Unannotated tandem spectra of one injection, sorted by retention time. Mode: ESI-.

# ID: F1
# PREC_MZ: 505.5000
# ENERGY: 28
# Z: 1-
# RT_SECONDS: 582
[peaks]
300.9748 [25]
302.9111 [7]
309.0382 [7]
505.5001 [1000]

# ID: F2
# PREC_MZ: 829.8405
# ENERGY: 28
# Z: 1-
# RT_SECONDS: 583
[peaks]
94.1328 [40]
217.1206 [40]
255.2339 [60]
279.2332 [348]
281.2484 [64]
283.2642 [143]
300.9594 [283]
465.3138 [36]
769.5528 [70]
770.5691 [188]
829.8384 [1000]

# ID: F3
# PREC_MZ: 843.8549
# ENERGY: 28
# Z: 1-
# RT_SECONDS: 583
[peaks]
93.8738 [9]
210.9572 [5]
210.9764 [9]
300.9648 [17]
843.8549 [1000]

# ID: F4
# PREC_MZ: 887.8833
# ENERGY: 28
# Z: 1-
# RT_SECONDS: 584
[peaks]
78.9586 [28]
167.0441 [23]
217.2179 [26]
279.2303 [30]
283.2644 [44]
300.9597 [32]
305.2491 [31]
308.2797 [21]
317.0181 [21]
549.2745 [25]
825.8992 [35]
827.7000 [35]
841.8428 [47]
869.8672 [98]
887.8791 [1000]

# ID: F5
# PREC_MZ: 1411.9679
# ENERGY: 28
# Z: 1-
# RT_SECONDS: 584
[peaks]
152.9960 [567]
188.9129 [30]
241.1915 [40]
241.2173 [506]
253.2177 [57]
255.2326 [69]
267.2323 [75]
274.1240 [25]
279.2333 [912]
280.2363 [71]
281.2498 [335]
300.9572 [44]
377.2102 [77]
415.2257 [104]
433.2343 [38]
1411.9667 [1000]

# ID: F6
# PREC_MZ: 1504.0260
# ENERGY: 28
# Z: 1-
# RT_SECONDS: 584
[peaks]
134.9853 [14]
152.9960 [497]
167.1124 [31]
279.2332 [1000]
280.2365 [64]
281.2491 [119]
282.2529 [33]
283.2635 [11]
300.9635 [34]
305.2490 [81]
307.2649 [415]
308.2679 [28]
309.2796 [35]
335.2975 [10]
415.2264 [106]
416.2310 [10]
417.2402 [10]
433.2367 [55]
443.2554 [17]
723.4973 [51]
1504.0267 [904]

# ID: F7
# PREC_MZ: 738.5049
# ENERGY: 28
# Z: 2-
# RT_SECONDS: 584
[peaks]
103.9747 [24]
152.9963 [168]
216.1124 [56]
255.2327 [152]
272.1180 [25]
279.2335 [1000]
279.2682 [60]
280.2369 [114]
281.2491 [415]
303.2328 [308]
307.2656 [321]
308.2665 [31]
309.2815 [152]
310.2931 [27]
415.2258 [102]
505.8514 [27]
738.5064 [787]
790.6451 [36]

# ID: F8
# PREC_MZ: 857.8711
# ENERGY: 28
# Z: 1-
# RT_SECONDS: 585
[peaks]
65.9355 [14]
71.9704 [14]
78.9587 [80]
168.0437 [85]
232.1707 [15]
255.2320 [19]
300.1410 [14]
300.9451 [31]
300.9847 [28]
797.6580 [141]
798.6639 [37]
815.8290 [19]
857.8691 [1000]

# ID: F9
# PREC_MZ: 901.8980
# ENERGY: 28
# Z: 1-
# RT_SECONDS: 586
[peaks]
73.0287 [24]
83.9707 [27]
153.2002 [32]
171.1911 [25]
300.9450 [49]
300.9846 [52]
306.2626 [25]
324.7397 [25]
663.5258 [28]
839.9007 [28]
843.8596 [36]
855.8771 [59]
883.8878 [56]
901.8966 [1000]

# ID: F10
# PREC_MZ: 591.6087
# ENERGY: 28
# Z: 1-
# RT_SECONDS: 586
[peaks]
120.9164 [37]
217.2262 [54]
246.8217 [26]
300.9800 [33]
591.6094 [1000]

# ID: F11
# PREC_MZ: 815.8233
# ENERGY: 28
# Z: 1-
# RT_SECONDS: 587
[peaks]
63.0861 [50]
248.8201 [54]
281.2446 [74]
300.9599 [237]
309.2767 [52]
815.8215 [1000]

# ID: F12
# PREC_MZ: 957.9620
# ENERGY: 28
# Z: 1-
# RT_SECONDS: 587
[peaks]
122.9679 [18]
241.0888 [17]
300.9737 [68]
391.0786 [19]
899.9100 [54]
900.9282 [17]
957.9540 [1000]

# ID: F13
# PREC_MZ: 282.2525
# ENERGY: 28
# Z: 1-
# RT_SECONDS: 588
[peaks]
216.8507 [19]
216.8709 [23]
231.8649 [15]
282.2526 [1000]

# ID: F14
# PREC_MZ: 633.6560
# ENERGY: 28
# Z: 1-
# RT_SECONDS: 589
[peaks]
217.2258 [29]
300.9619 [23]
597.1127 [21]
633.6562 [1000]

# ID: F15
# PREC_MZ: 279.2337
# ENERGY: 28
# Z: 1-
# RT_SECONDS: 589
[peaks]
59.0141 [5]
279.2334 [1000]

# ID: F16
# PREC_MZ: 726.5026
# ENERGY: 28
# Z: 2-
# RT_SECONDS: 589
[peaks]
152.9961 [155]
253.2177 [15]
255.2327 [115]
279.2333 [484]
280.2369 [92]
281.2489 [1000]
282.2526 [156]
283.2640 [33]
300.9528 [25]
307.2648 [124]
308.2688 [18]
309.2808 [16]
391.2243 [10]
415.2231 [50]
416.2335 [10]
417.2410 [60]
418.2458 [13]
443.2607 [10]
594.3770 [22]
594.8824 [16]
726.5027 [294]
1171.7542 [42]
1172.7614 [25]
1173.7665 [17]

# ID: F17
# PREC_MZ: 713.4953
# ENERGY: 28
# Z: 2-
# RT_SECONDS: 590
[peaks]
152.9962 [181]
215.0715 [16]
253.2181 [18]
255.2332 [423]
256.2365 [56]
279.2333 [437]
280.2371 [71]
281.2491 [1000]
281.2775 [13]
282.2525 [133]
300.9513 [12]
307.2658 [18]
391.2267 [43]
415.2273 [49]
417.2411 [32]
581.3698 [24]
713.4953 [329]
1145.7391 [37]
1146.7444 [23]
1147.7489 [11]

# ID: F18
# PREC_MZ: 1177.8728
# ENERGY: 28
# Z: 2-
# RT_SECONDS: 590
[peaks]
253.2179 [21]
255.2333 [335]
256.2360 [52]
279.2334 [501]
280.2370 [94]
281.2491 [1000]
282.2525 [174]
283.2642 [44]
300.9583 [30]
307.2650 [70]
308.2701 [13]
309.2794 [17]
391.2248 [37]
415.2263 [47]
417.2422 [40]
700.4877 [26]
700.9912 [19]
713.4954 [391]
713.9969 [355]
714.4969 [108]
715.0012 [14]
726.0049 [16]
726.5035 [239]
727.0041 [207]
727.5040 [63]
739.5140 [16]
1145.7419 [18]
1146.7333 [14]

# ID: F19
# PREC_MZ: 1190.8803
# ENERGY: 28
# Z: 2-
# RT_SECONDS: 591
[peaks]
255.2334 [223]
256.2361 [38]
279.2332 [693]
280.2361 [118]
281.2489 [1000]
282.2525 [191]
283.2648 [97]
300.9768 [38]
305.2489 [22]
307.2652 [159]
308.2685 [46]
309.2807 [140]
310.2843 [21]
391.2257 [31]
415.2254 [75]
417.2420 [45]
700.4897 [25]
713.4944 [70]
713.9961 [77]
714.4956 [20]
726.0002 [26]
726.5031 [328]
727.0038 [274]
727.5045 [121]
739.5123 [164]
740.0107 [175]
740.5106 [73]
1171.7708 [19]

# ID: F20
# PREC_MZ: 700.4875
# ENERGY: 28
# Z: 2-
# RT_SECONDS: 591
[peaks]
106.1326 [19]
120.2094 [18]
152.9961 [185]
160.9689 [24]
217.2179 [26]
253.2175 [45]
255.2332 [1000]
256.2375 [98]
279.2333 [495]
280.2370 [74]
281.2491 [704]
282.2521 [74]
391.2276 [112]
403.9385 [18]
415.2267 [30]
417.2379 [18]
568.8655 [21]
569.3730 [30]
700.4869 [448]
883.2336 [21]
1119.7245 [52]
1121.7352 [32]

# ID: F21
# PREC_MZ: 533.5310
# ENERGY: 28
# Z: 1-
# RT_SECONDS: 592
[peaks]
193.8356 [29]
217.9797 [63]
393.0467 [30]
533.5311 [1000]

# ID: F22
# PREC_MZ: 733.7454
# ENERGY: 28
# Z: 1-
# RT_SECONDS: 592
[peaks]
59.0142 [278]
279.2349 [81]
281.2503 [102]
300.9619 [381]
687.7433 [107]
733.7425 [1000]

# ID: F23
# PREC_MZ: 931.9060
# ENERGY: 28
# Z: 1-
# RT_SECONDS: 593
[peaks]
203.8303 [183]
217.2150 [261]
270.1791 [203]
300.9729 [222]
492.4384 [181]
647.5950 [193]
744.2870 [190]
885.8901 [1000]
886.9107 [270]
931.9152 [769]

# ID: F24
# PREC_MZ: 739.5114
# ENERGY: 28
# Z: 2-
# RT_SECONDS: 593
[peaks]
124.0150 [47]
144.6015 [50]
152.9956 [189]
188.9163 [53]
214.9630 [130]
214.9848 [74]
255.2320 [235]
256.2384 [76]
279.2332 [1000]
280.2364 [136]
281.2494 [635]
282.2531 [114]
283.2640 [123]
287.0933 [53]
300.9515 [60]
303.2333 [195]
304.2365 [123]
305.2523 [77]
307.2643 [134]
309.2800 [232]
311.2941 [98]
319.9776 [52]
354.1946 [57]
415.2274 [69]
739.5125 [718]
988.0517 [54]
1054.9056 [58]

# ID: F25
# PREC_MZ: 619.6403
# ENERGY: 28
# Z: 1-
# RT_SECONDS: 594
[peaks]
52.0726 [35]
86.9193 [35]
300.9497 [148]
300.9915 [64]
362.9198 [43]
542.4606 [44]
619.6401 [1000]

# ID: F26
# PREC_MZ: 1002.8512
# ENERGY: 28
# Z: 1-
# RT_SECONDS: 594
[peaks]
127.8709 [12]
229.1971 [16]
283.2430 [124]
300.9466 [30]
300.9867 [20]
327.2337 [1000]
327.2720 [21]
328.2374 [73]
984.9705 [31]

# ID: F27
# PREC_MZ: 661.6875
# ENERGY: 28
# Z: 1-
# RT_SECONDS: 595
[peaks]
51.3802 [14]
53.6071 [14]
69.1085 [13]
73.5209 [28]
73.5247 [16]
76.7719 [14]
81.2616 [17]
169.4196 [15]
300.9595 [57]
661.6873 [1000]

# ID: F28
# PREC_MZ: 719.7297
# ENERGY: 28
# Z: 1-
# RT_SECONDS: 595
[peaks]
59.0138 [53]
73.0285 [84]
102.8536 [55]
113.8385 [54]
120.8939 [61]
123.9053 [67]
252.7280 [64]
279.2333 [78]
410.8914 [60]
673.7251 [106]
695.5269 [57]
719.7316 [1000]

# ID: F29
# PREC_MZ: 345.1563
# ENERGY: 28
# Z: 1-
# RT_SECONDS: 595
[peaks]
83.8841 [508]
87.0089 [736]
89.0690 [663]
94.1278 [585]
217.2219 [830]
241.1089 [885]
247.7950 [647]
280.9826 [805]
300.9565 [844]
304.7487 [594]
311.0297 [653]
332.8746 [643]
345.1560 [1000]

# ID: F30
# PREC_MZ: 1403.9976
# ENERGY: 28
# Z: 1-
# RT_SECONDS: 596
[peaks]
96.9699 [26]
152.9962 [410]
155.9982 [22]
255.2332 [1000]
256.2363 [44]
281.2491 [458]
282.2529 [18]
300.9456 [12]
300.9856 [11]
391.2267 [133]
409.2376 [70]
417.2424 [15]
673.4831 [64]
1403.9976 [688]

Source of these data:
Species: Mus musculus
Instrument: Thermo Q Exactive HF hybrid Orbitrap
Preparation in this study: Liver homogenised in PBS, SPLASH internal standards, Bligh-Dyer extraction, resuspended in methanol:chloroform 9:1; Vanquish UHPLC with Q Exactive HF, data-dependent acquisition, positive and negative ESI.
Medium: standard chow diet
Material: liver
Data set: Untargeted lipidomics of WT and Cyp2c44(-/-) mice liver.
